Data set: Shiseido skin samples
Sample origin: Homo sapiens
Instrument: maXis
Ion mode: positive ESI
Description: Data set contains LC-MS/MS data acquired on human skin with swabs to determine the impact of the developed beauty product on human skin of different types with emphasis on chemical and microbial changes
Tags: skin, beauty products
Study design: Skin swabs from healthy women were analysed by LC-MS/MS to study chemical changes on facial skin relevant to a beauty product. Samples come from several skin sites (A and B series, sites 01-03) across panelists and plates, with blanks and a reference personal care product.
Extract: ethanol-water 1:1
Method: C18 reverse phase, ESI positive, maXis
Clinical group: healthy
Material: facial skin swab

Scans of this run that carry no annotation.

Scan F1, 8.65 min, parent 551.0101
92.948  32, 115.967  25, 133.973  25, 159.012  34, 190.112  31, 190.903  23, 199.174  27, 216.923  31, 240.879  22, 249.900  29, 262.140  23, 270.086  25, 280.256  30, 281.273  27, 296.257  40, 297.267  28, 299.303  23, 314.893  23, 331.158  29, 349.170  23, 350.967  28, 380.923  38, 384.732  33, 435.930  25, 442.231  25, 463.252  22, 493.994  27, 513.489  26, 527.561  44, 527.990  62, 529.026  23, 531.265  23, 537.000  100, 537.507  29, 537.990  47, 549.358  23

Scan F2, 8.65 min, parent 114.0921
113.107  19, 114.092  100

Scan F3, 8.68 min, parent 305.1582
216.888  10, 245.879  11, 280.907  6, 281.904  10, 305.158  100

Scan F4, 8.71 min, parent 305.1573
90.975  10, 181.919  9, 221.868  4, 235.892  7, 240.865  3, 244.886  9, 279.898  8, 280.905  8, 288.185  6, 303.132  7, 305.158  100

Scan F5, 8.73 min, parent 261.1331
107.048  74, 176.108  82, 184.102  53, 215.938  80, 259.145  100

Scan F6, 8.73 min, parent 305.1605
107.069  61, 115.076  54, 220.133  43, 245.899  75, 263.890  77, 280.904  64, 281.904  100, 285.275  45, 289.269  29, 291.181  14

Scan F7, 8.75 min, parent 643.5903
117.113  17, 133.087  19, 154.007  16, 159.070  10, 171.015  26, 173.073  13, 175.133  18, 177.109  16, 178.114  14, 205.140  15, 237.191  12, 242.850  14, 298.293  16, 305.213  19, 307.269  16, 309.288  13, 315.194  9, 318.176  13, 387.236  14, 391.309  27, 393.307  10, 448.289  13, 463.403  20, 464.404  12, 504.438  22, 505.689  13, 507.664  10, 522.966  10, 525.451  13, 535.337  11, 544.397  11, 587.550  18, 604.880  10, 640.452  11, 641.534  10, 643.584  100

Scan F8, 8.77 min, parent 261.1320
260.121  8, 261.133  100

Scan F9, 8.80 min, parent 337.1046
140.065  32, 156.124  24, 187.048  16, 290.856  15, 313.086  13, 314.987  16, 337.108  100

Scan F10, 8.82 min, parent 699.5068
186.128  4, 213.000  3, 220.869  4, 221.064  4, 223.072  4, 227.194  3, 233.154  4, 233.177  7, 242.842  3, 265.293  6, 273.190  4, 291.213  5, 292.232  4, 310.279  5, 327.223  3, 354.981  5, 355.093  4, 360.035  4, 367.180  6, 371.161  4, 388.264  4, 447.299  5, 517.610  4, 537.366  3, 549.308  5, 577.395  3, 619.412  4, 646.378  4, 659.651  3, 665.460  5, 679.451  6, 695.116  5, 696.533  3, 696.678  4, 697.579  5, 699.503  100

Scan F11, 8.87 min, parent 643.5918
113.132  67, 115.070  71, 137.023  46, 155.022  87, 156.998  64, 159.138  68, 171.018  100, 179.181  63, 186.130  92, 242.845  52, 281.195  71, 320.750  54, 340.296  81, 342.837  73, 355.072  37, 356.074  44, 374.292  87, 388.342  44, 392.303  80, 393.299  41, 408.296  54, 438.816  93, 438.922  53, 464.390  38, 523.392  71, 525.349  40, 527.396  56, 550.797  42, 559.506  51, 564.969  45, 626.799  71, 627.586  51, 628.433  66, 639.408  65, 640.947  65, 641.661  77

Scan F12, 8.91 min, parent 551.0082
159.134  83, 175.129  83, 180.876  64, 193.138  17, 215.118  54, 242.968  65, 253.915  79, 255.229  82, 282.274  72, 293.134  79, 296.266  67, 297.266  62, 299.317  56, 301.217  75, 361.105  45, 365.344  35, 366.965  20, 380.190  31, 384.106  77, 384.832  50, 451.953  58, 469.375  33, 480.992  81, 527.981  70, 528.489  96, 531.371  69, 535.934  46, 537.013  100, 537.986  83, 551.014  77
